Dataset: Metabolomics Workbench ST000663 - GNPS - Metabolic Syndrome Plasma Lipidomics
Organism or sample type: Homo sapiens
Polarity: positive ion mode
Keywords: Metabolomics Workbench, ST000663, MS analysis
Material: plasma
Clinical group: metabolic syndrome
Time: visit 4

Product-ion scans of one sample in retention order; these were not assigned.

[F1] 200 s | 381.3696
|m/z|int|
|---|---|
|154.9356|30|
|172.9436|100|
|214.9554|47|
|258.9723|20|
|260.9554|46|
|260.9771|20|
|276.9494|14|
|280.1027|20|
|323.2304|26|
|364.3195|23|

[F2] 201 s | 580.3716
|m/z|int|
|---|---|
|184.0694|45|
|219.1722|76|
|355.0705|20|
|493.0889|35|
|580.3655|100|

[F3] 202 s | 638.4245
|m/z|int|
|---|---|
|59.0623|20|
|353.1887|3|
|405.2345|2|
|578.1970|2|
|582.2524|4|
|582.2718|4|
|582.2949|2|
|621.3055|5|
|621.3650|2|
|638.4275|100|

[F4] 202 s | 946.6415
|m/z|int|
|---|---|
|367.2838|4|
|602.3552|100|
|929.4917|7|
|946.6533|11|

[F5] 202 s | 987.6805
|m/z|int|
|---|---|
|219.1751|41|
|391.2885|17|
|580.3757|3|
|597.3615|5|
|597.4014|100|
|865.4352|12|

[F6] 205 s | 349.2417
|m/z|int|
|---|---|
|95.0872|1|
|114.1140|6|
|149.0245|12|
|186.1163|4|
|244.9581|2|
|278.2220|2|
|289.2773|12|
|295.2281|20|
|296.2287|14|
|349.2448|100|

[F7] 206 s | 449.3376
|m/z|int|
|---|---|
|59.0627|84|
|59.0911|6|
|83.0882|3|
|104.9900|4|
|165.0279|6|
|243.0170|3|
|389.3587|6|
|449.3344|100|

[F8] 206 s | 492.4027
|m/z|int|
|---|---|
|102.1281|88|
|251.0538|25|
|307.1096|31|
|325.2152|8|
|363.1698|64|
|419.2354|38|
|432.2477|9|
|457.3395|5|
|475.2955|100|
|492.3965|45|

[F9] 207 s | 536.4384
|m/z|int|
|---|---|
|281.0461|40|
|415.0440|24|
|416.2856|39|
|460.3762|39|
|476.2928|22|
|478.3854|100|
|503.1055|52|
|518.4603|26|
|519.1238|46|
|536.4357|50|

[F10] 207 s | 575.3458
|m/z|int|
|---|---|
|59.0588|2|
|119.0846|20|
|161.1306|6|
|277.2183|10|
|361.1293|29|
|366.9024|6|
|455.2382|14|
|515.3332|11|
|557.4662|16|
|575.3436|100|

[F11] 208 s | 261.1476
|m/z|int|
|---|---|
|54.9880|14|
|98.9756|100|
|99.9789|83|
|113.1468|7|
|140.0012|14|
|141.0396|34|
|158.9955|27|
|159.0319|39|
|159.9999|29|
|261.1442|22|

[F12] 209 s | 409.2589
|m/z|int|
|---|---|
|149.0238|100|
|150.0282|65|
|167.0369|17|
|168.0389|15|
|280.1617|11|
|349.2419|26|
|367.2573|6|
|391.2828|6|
|392.2902|61|
|409.2605|17|

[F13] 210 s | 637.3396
|m/z|int|
|---|---|
|133.0859|4|
|165.0271|6|
|241.0630|3|
|297.1177|4|
|353.1841|6|
|525.2209|2|
|581.2424|2|
|581.2498|1|
|581.2700|21|
|637.3337|100|

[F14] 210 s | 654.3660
|m/z|int|
|---|---|
|353.1866|5|
|581.2719|13|
|637.3347|100|
|654.3609|17|

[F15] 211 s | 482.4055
|m/z|int|
|---|---|
|89.0652|9|
|133.0862|18|
|177.1096|20|
|177.1178|8|
|225.0802|12|
|283.1756|71|
|447.3778|12|
|447.3981|29|
|465.3454|8|
|482.4119|100|

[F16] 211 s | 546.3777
|m/z|int|
|---|---|
|133.0666|33|
|133.0846|8|
|167.9909|3|
|177.0887|86|
|229.0855|8|
|385.2551|15|
|427.2984|7|
|512.3502|5|
|529.3561|13|
|546.3762|100|

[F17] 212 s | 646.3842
|m/z|int|
|---|---|
|171.1159|1|
|210.0432|4|
|219.1713|10|
|239.1296|6|
|256.1518|1|
|391.2793|7|
|413.2663|2|
|522.0947|4|
|524.1250|8|
|646.3824|100|

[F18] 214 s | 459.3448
|m/z|int|
|---|---|
|69.0472|6|
|276.9359|4|
|338.9631|13|
|371.1890|9|
|459.3385|100|

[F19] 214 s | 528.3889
|m/z|int|
|---|---|
|111.1185|6|
|127.0391|13|
|179.0710|9|
|197.0808|31|
|199.0567|5|
|216.1040|4|
|422.2880|4|
|433.3307|4|
|493.3872|21|
|528.3859|100|

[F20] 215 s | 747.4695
|m/z|int|
|---|---|
|438.2066|12|
|506.1752|14|
|506.1965|48|
|562.2501|60|
|618.3136|100|
|618.3430|12|
|674.3546|16|
|674.3811|20|
|730.4493|29|
|747.4611|27|

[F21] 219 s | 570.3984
|m/z|int|
|---|---|
|387.3329|24|
|405.3416|24|
|415.3195|37|
|433.3318|23|
|447.3461|23|
|475.3383|20|
|479.3701|22|
|535.3598|71|
|553.3731|91|
|570.3945|100|

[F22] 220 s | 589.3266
|m/z|int|
|---|---|
|59.0637|13|
|443.2105|5|
|457.2866|2|
|589.3275|100|

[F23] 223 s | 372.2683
|m/z|int|
|---|---|
|119.0864|47|
|220.1253|32|
|234.1452|5|
|235.1463|99|
|249.1630|6|
|311.2914|5|
|355.1082|39|
|355.1761|5|
|355.1974|2|
|372.2663|100|

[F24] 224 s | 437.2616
|m/z|int|
|---|---|
|59.0602|10|
|149.0225|12|
|256.9643|100|
|274.9736|29|
|316.9925|14|
|389.2293|16|
|392.2856|4|
|420.3818|16|
|437.2584|27|

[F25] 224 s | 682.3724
|m/z|int|
|---|---|
|119.0863|24|
|133.0648|33|
|237.1583|30|
|251.1419|3|
|429.1909|3|
|441.1866|7|
|516.2050|11|
|545.2480|39|
|665.3431|100|
|682.3820|21|

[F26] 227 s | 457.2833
|m/z|int|
|---|---|
|173.0416|14|
|285.1703|4|
|323.2264|100|
|337.2434|18|
|341.2373|37|
|355.2547|8|
|397.2889|36|
|415.2890|12|
|440.2357|6|
|457.2822|73|

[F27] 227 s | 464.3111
|m/z|int|
|---|---|
|149.0453|10|
|181.0247|17|
|211.9407|10|
|237.1617|24|
|281.0460|11|
|341.0420|6|
|423.3207|23|
|447.2816|100|
|447.3011|14|
|464.3109|15|

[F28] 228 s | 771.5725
|m/z|int|
|---|---|
|301.1389|2|
|381.3008|5|
|413.2671|100|
|623.3125|2|
|771.5649|21|

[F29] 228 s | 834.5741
|m/z|int|
|---|---|
|336.1937|11|
|554.3568|7|
|576.2609|11|
|632.3332|5|
|632.3572|9|
|688.3918|6|
|716.4543|9|
|761.4818|16|
|817.5429|100|
|834.5716|38|

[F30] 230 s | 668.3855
|m/z|int|
|---|---|
|119.0871|3|
|237.1664|11|
|297.1359|6|
|353.1901|7|
|413.1933|6|
|415.1989|2|
|539.2315|6|
|595.2962|9|
|651.3567|100|
|668.3904|22|
